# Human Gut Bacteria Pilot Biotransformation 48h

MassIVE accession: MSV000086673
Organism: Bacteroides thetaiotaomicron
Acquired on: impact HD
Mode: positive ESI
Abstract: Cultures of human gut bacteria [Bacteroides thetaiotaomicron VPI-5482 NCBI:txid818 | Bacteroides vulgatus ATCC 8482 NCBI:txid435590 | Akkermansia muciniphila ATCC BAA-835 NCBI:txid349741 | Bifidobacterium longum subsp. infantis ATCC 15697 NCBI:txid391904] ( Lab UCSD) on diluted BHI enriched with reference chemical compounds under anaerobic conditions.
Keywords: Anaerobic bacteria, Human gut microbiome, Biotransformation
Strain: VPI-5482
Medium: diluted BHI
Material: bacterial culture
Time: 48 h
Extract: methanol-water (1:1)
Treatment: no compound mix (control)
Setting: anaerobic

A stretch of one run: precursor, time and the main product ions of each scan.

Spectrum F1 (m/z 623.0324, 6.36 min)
m/z,Intensity
125.993,4
289.945,5
291.942,6
331.954,11
351.961,10
353.955,6
393.973,19
395.967,5
413.976,13
415.974,16
455.986,21
457.983,5
475.994,24
477.990,42
478.989,5
540.006,99
541.012,12
558.018,35
559.018,5
623.032,100

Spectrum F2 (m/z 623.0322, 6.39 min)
m/z,Intensity
289.943,4
331.957,9
351.960,7
353.957,5
393.971,14
411.982,4
413.980,11
415.972,14
455.987,14
457.983,5
475.994,19
477.990,35
540.008,97
541.011,8
558.016,36
559.020,4
623.032,100

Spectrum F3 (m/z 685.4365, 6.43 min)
m/z,Intensity
184.887,7
196.996,5
363.174,5
622.031,8
683.447,5
685.436,100

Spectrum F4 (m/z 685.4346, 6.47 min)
m/z,Intensity
237.112,4
269.865,6
519.265,9
622.033,4
685.438,100

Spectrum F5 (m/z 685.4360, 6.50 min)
m/z,Intensity
107.967,6
192.954,4
291.976,3
515.257,3
519.266,3
685.437,100

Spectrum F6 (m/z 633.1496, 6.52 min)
m/z,Intensity
91.057,4
107.968,3
176.067,4
223.067,3
224.068,5
225.046,5
225.069,6
285.009,7
287.012,7
299.061,8
300.059,7
301.059,5
302.060,4
355.072,10
356.071,7
357.071,16
358.072,7
360.036,4
361.027,6
362.025,3
373.100,3
633.150,100

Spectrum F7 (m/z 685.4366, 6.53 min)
m/z,Intensity
107.968,7
184.890,4
519.261,4
546.486,4
546.523,3
644.472,6
685.438,100

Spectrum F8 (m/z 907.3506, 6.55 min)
m/z,Intensity
123.038,1
162.055,1
247.165,1
281.187,1
685.438,1
886.380,1
887.375,1
907.351,100

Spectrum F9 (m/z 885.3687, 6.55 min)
m/z,Intensity
91.056,5
119.086,51
120.091,5
357.126,3
377.059,4
455.101,9
495.136,7
571.170,3
611.195,3
649.213,17
650.217,8
689.240,27
690.246,11
729.259,6
731.268,3
767.287,48
768.294,34
769.300,9
807.315,40
808.329,16
809.321,4
885.367,100

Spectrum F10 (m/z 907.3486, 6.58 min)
m/z,Intensity
119.087,1
768.293,1
886.367,1
887.385,1
907.349,100

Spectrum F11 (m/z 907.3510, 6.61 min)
m/z,Intensity
107.966,2
250.905,2
309.140,2
339.152,2
907.347,100

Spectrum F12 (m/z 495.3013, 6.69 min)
m/z,Intensity
107.966,2
180.111,2
184.888,2
191.076,1
301.147,2
363.179,3
413.266,2
441.220,5
442.219,3
493.233,2
495.301,100

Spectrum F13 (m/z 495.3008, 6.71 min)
m/z,Intensity
79.021,2
137.059,2
184.888,3
301.146,2
341.309,2
385.160,2
434.236,2
441.218,5
442.253,2
495.301,100

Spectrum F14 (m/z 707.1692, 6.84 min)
m/z,Intensity
91.058,2
184.887,3
224.062,5
225.061,5
227.043,3
285.008,3
286.010,3
287.012,3
297.082,3
299.064,7
300.070,3
301.064,4
355.070,11
356.074,8
357.068,15
359.029,4
360.029,3
361.027,5
373.078,3
375.083,3
431.091,2
707.170,100

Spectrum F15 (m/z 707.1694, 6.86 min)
m/z,Intensity
107.969,3
162.909,2
184.886,2
196.992,3
223.065,7
224.069,2
225.050,4
227.042,3
285.013,4
286.015,3
287.007,5
299.062,8
300.066,8
301.059,4
355.069,5
356.068,6
357.068,15
359.029,4
361.033,8
373.104,3
431.085,2
707.169,100

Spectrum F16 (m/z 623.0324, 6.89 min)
m/z,Intensity
287.948,4
289.943,7
331.956,9
349.967,5
351.962,11
393.970,22
413.976,14
415.971,14
455.989,19
457.985,4
475.997,21
477.991,38
540.006,100
541.011,10
558.017,33
623.032,100

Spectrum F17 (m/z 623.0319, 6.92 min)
m/z,Intensity
269.936,3
289.943,6
331.954,9
333.950,4
351.963,6
393.971,16
411.983,4
413.978,9
415.975,11
455.989,14
457.987,4
475.992,14
477.990,38
540.005,84
541.009,12
558.019,26
623.033,100

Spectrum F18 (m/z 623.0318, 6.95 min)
m/z,Intensity
289.945,5
290.926,4
291.940,5
329.960,6
331.956,11
351.960,8
393.972,22
413.976,14
415.973,13
455.985,15
475.992,22
477.990,25
478.992,6
540.007,92
541.009,8
558.018,30
623.032,100

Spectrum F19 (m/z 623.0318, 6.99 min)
m/z,Intensity
289.946,4
291.940,5
331.954,7
351.957,4
393.971,20
413.978,10
415.974,13
455.991,13
475.994,20
477.990,36
540.008,96
541.007,7
558.017,38
623.032,100

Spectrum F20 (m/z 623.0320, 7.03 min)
m/z,Intensity
284.811,4
331.957,6
351.962,4
393.974,9
395.962,4
413.977,8
415.971,12
455.988,15
475.996,18
477.989,32
540.007,80
541.008,6
558.018,32
623.031,100

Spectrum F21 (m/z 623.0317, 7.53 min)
m/z,Intensity
107.968,9
176.068,7
184.892,6
196.992,7
269.939,6
289.948,6
291.945,7
353.953,6
371.982,5
393.975,18
413.977,11
415.971,12
455.985,15
475.991,13
477.993,34
494.002,6
540.008,100
541.009,5
558.018,43
602.016,5
621.422,7
623.033,85

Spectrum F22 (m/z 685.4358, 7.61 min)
m/z,Intensity
107.968,1
647.367,1
685.436,100

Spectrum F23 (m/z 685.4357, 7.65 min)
m/z,Intensity
647.372,1
685.436,100

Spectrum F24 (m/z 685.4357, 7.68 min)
m/z,Intensity
107.967,1
647.367,2
648.369,1
685.436,100

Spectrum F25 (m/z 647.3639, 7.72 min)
m/z,Intensity
123.044,3
146.909,2
176.065,4
184.893,2
196.995,3
475.235,2
587.540,2
608.425,11
609.420,3
645.495,2
645.553,3
647.365,100

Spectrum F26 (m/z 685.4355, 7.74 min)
m/z,Intensity
647.363,1
685.436,100

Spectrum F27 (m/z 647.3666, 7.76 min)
m/z,Intensity
104.995,7
107.968,10
123.042,8
132.989,5
162.053,6
184.889,8
196.995,13
209.948,8
253.149,5
363.146,5
393.184,5
608.421,30
609.430,6
645.460,12
647.364,100

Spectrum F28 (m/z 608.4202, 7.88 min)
m/z,Intensity
107.967,4
123.041,5
176.068,7
179.067,5
184.888,5
193.080,4
196.994,8
199.075,4
285.120,4
291.113,4
311.161,4
520.270,5
579.926,4
605.361,4
605.418,4
608.422,100

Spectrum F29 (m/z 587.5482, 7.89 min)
m/z,Intensity
162.048,3
176.068,5
192.946,2
209.079,3
519.263,2
561.917,4
579.926,7
585.449,10
585.525,5
587.548,100

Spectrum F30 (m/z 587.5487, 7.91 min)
m/z,Intensity
107.969,4
123.040,3
124.045,4
137.055,3
162.997,4
176.068,5
184.889,3
197.079,4
519.262,4
547.906,3
549.903,3
561.920,4
565.913,5
579.934,3
580.936,3
585.452,17
587.550,100

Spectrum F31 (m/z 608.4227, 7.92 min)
m/z,Intensity
107.966,10
176.066,13
196.995,10
197.082,5
203.027,4
237.107,5
277.106,4
284.820,6
565.911,7
605.417,5
605.473,5
606.474,5
608.421,100

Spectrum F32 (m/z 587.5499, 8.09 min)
m/z,Intensity
107.968,10
123.041,6
176.066,9
193.083,4
195.101,5
196.993,4
197.077,4
295.154,4
331.933,6
547.898,7
561.914,5
565.909,9
579.925,14
580.930,5
585.446,23
585.525,7
587.548,100

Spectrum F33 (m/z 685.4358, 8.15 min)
m/z,Intensity
685.436,100

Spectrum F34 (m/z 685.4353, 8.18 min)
m/z,Intensity
685.436,100

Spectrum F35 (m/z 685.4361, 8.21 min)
m/z,Intensity
685.436,100

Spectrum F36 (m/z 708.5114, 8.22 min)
m/z,Intensity
86.099,4
137.059,5
162.053,4
179.067,4
197.083,6
265.118,4
375.185,4
439.199,15
495.267,49
496.274,25
497.268,5
551.328,100
552.327,37
553.331,8
607.393,87
608.393,35
609.393,9
663.449,62
664.458,46
665.458,5
705.436,6
706.386,5

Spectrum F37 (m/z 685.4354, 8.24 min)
m/z,Intensity
685.436,100

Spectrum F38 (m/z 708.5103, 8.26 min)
m/z,Intensity
137.057,4
197.078,5
439.200,14
495.268,49
496.273,20
497.270,9
551.329,82
552.333,34
607.390,100
608.396,44
609.410,4
610.422,4
663.454,89
664.455,25
665.466,9
688.473,4
705.397,5

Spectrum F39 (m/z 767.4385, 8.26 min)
m/z,Intensity
102.128,26
685.436,100
686.439,38
687.438,6

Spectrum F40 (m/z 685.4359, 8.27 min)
m/z,Intensity
685.436,100

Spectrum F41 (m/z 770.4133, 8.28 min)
m/z,Intensity
685.437,100
686.439,51
687.442,14
688.446,2

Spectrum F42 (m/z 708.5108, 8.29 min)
m/z,Intensity
176.069,6
197.080,4
439.205,12
495.264,78
496.264,15
497.283,6
551.329,100
552.336,36
553.335,7
607.392,95
608.396,35
609.397,8
663.453,73
664.457,35
665.471,9
708.505,7

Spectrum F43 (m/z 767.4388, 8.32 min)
m/z,Intensity
102.128,26
103.132,2
685.436,100
686.441,42
687.446,9

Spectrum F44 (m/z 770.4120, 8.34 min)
m/z,Intensity
685.435,100
686.438,55
687.442,13

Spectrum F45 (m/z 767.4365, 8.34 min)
m/z,Intensity
102.128,20
103.132,2
685.434,100
686.438,46
687.443,9

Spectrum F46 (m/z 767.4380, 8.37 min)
m/z,Intensity
102.128,24
685.437,100
686.439,41
687.443,11

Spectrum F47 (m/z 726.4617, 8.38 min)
m/z,Intensity
685.436,100
686.440,47
687.443,12

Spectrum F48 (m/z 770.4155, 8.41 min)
m/z,Intensity
685.437,100
686.440,49
687.444,15

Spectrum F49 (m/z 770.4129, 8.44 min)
m/z,Intensity
685.437,100
686.439,46
687.440,11

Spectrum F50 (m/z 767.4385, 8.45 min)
m/z,Intensity
102.128,29
103.132,2
685.436,100
686.439,33
687.445,8
703.448,2

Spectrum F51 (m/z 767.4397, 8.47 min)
m/z,Intensity
102.129,32
103.131,2
685.437,100
686.439,41
687.437,8
765.421,3

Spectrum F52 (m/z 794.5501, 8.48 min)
m/z,Intensity
86.099,7
129.101,6
130.125,6
130.158,15
132.103,35
132.138,30
132.990,6
137.110,7
176.066,9
197.081,5
439.207,15
495.268,58
496.270,16
551.329,72
552.331,44
553.325,18
607.392,97
608.397,52
609.399,13
663.454,100
664.459,45
665.470,12

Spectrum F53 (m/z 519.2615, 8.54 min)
m/z,Intensity
123.043,5
141.091,3
162.049,3
176.066,4
181.085,3
195.111,3
195.995,3
197.080,4
237.110,6
307.159,3
437.192,3
517.266,4
517.371,7
519.262,100

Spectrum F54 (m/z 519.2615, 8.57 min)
m/z,Intensity
107.966,4
132.988,3
162.051,6
176.065,8
193.086,5
196.992,5
237.112,3
267.121,3
437.189,3
517.258,3
517.374,8
519.262,100

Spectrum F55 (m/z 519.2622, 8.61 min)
m/z,Intensity
104.992,4
123.042,4
162.050,3
163.002,3
176.067,7
184.891,4
193.082,4
195.098,3
196.995,4
307.154,3
517.369,5
517.413,4
519.263,100

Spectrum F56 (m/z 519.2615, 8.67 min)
m/z,Intensity
123.042,5
176.066,17
177.087,4
196.995,4
295.114,3
517.370,9
519.263,100

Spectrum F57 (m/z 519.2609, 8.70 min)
m/z,Intensity
107.967,3
123.042,3
151.074,4
176.067,6
184.068,3
223.098,4
251.123,3
293.133,3
343.214,3
351.180,3
517.259,3
517.372,7
517.486,5
519.262,100

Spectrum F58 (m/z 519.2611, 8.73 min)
m/z,Intensity
162.999,3
166.069,3
176.071,5
205.118,4
221.111,4
237.109,8
251.128,3
350.998,3
437.188,3
517.263,3
517.372,5
519.263,100

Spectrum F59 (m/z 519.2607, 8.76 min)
m/z,Intensity
123.043,4
162.051,6
176.066,11
197.084,4
271.154,3
309.129,3
335.221,3
517.300,4
517.374,6
519.262,100

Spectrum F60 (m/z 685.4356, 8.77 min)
m/z,Intensity
685.435,100

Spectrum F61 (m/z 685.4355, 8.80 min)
m/z,Intensity
685.436,100

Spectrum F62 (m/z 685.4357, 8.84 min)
m/z,Intensity
685.436,100

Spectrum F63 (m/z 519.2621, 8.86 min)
m/z,Intensity
132.989,6
176.066,10
196.996,3
223.096,4
271.112,4
461.354,5
517.372,10
519.261,100
